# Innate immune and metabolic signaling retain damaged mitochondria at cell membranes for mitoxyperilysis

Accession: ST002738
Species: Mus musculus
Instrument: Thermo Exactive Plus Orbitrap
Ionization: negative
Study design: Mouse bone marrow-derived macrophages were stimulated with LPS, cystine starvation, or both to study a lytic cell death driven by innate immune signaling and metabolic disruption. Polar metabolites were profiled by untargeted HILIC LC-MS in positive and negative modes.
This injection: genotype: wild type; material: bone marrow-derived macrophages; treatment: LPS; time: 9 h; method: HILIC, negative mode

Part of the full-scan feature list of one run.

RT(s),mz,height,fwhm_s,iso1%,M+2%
998,233.9787,9.8e4,23,-,-
998,140.9850,9.7e4,19,-,-
998,719.0512,9.2e4,39,-,-
998,147.9465,8.6e4,25,-,-
998,93.4756,8.3e4,74,-,-
998,201.1132,7.7e4,32,-,-
998,140.9870,7.7e4,21,-,-
998,290.0882,6.9e4,18,-,-
1001,479.9880,4.5e5,34,-,-
1001,865.0333,3.4e5,35,-,-
1001,868.0271,3.3e5,39,-,-
1001,482.9802,3.1e5,32,-,-
1001,826.5245,2.7e5,28,82,-
1001,401.0416,2.6e5,28,-,-
1001,882.0569,2.3e5,21,-,-
1001,417.0364,2.0e5,30,-,-
1001,398.9817,1.9e5,32,-,-
1001,85.5946,1.2e5,39,-,-
1001,555.0423,8.7e4,23,-,-
1003,124.0016,3.3e5,126,-,-
1003,365.9824,2.7e5,39,-,-
1003,319.0388,2.6e5,28,-,-
1003,702.0293,2.5e5,14,-,-
1003,620.0250,2.4e5,37,-,-
1003,292.0104,2.1e5,21,-,-
1003,255.2329,2.0e5,30,-,-
1003,776.0007,2.0e5,14,-,-
1003,499.0392,2.0e5,28,-,-
1003,387.1072,1.3e5,28,-,-
1003,140.9925,7.6e4,30,-,-
1003,209.9998,6.6e4,12,-,-
1005,879.5507,8.9e5,37,-,-
1005,846.0446,6.4e5,12,-,-
1005,300.9916,3.9e5,14,-,-
1005,115.0037,3.4e5,14,-,-
1005,197.0069,3.2e5,9,-,-
1005,63.9619,2.7e5,12,-,-
1005,693.9975,2.4e5,19,-,-
1005,897.5039,2.3e5,39,-,-
1005,218.9886,2.1e5,14,-,-
1005,120.0124,1.0e5,57,-,-
1005,644.9928,9.6e4,30,-,-
1005,304.8830,6.6e4,28,-,-
1008,255.0961,3.0e5,7,-,-
1008,483.0447,2.4e5,18,-,-
1008,140.0091,1.7e5,28,-,-
1008,438.0209,7.9e4,9,-,-
1008,724.9964,7.4e4,18,-,-
1008,65.0818,6.5e4,39,-,-
1010,383.1493,1.1e6,7,-,-
1010,335.0894,8.2e5,9,-,-
1010,718.0487,6.7e5,44,-,-
1010,774.0045,3.9e5,37,-,-
1010,202.0156,2.2e5,14,-,-
1010,143.1078,1.9e5,57,-,-
1010,134.0473,1.5e5,28,-,-
1010,63.1686,6.7e4,57,-,-
1012,390.1022,4.4e5,11,-,-
1012,477.9875,4.2e5,57,-,-
1012,560.9881,4.0e5,48,-,-
1012,140.9728,3.2e5,25,-,-
1012,173.0932,3.1e5,14,-,-
1012,611.9928,2.1e5,14,-,-
1012,283.9788,1.6e5,11,-,-
1012,119.0350,9.7e4,9,-,-
1012,117.0194,9.4e4,57,-,-
1012,386.9446,8.4e4,25,-,-
1015,392.0078,2.9e5,9,-,-
1015,264.0023,1.9e5,9,-,-
1015,505.7684,8.0e4,44,-,-
1015,141.0460,5.8e4,11,-,-
1017,510.0115,3.5e5,9,-,-
1017,474.0111,2.9e5,9,-,-
1017,141.0523,1.5e5,20,-,-
1017,556.0156,1.5e5,11,-,-
1019,130.0510,6.0e5,18,-,-
1019,569.1050,5.1e5,9,-,-
1019,145.9990,2.9e5,11,-,-
1019,897.1206,1.5e5,9,-,-
1019,230.9800,1.4e5,14,-,-
1021,267.1459,6.3e5,9,-,-
1021,174.0409,3.7e5,14,-,-
1021,271.0912,3.7e5,9,-,-
1021,844.0504,3.2e5,9,-,-
1021,526.0612,2.6e5,9,-,-
1021,395.9849,1.9e5,51,-,-
1021,335.0338,1.7e5,27,-,-
1024,516.0326,1.1e6,11,-,-
1024,434.0301,8.9e5,9,-,-
1024,213.0625,8.4e5,11,-,-
1024,762.0461,8.3e5,11,-,-
1024,598.0365,8.2e5,11,-,-
1024,112.0517,7.3e5,9,-,-
1024,680.0421,7.2e5,11,-,-
1024,352.0273,6.3e5,9,-,-
1024,190.0180,4.7e5,11,-,-
1024,259.1298,4.5e5,14,-,-
1024,198.0496,3.5e5,14,-,-
1024,690.0712,3.0e5,9,-,-
1024,608.0654,2.8e5,9,-,-
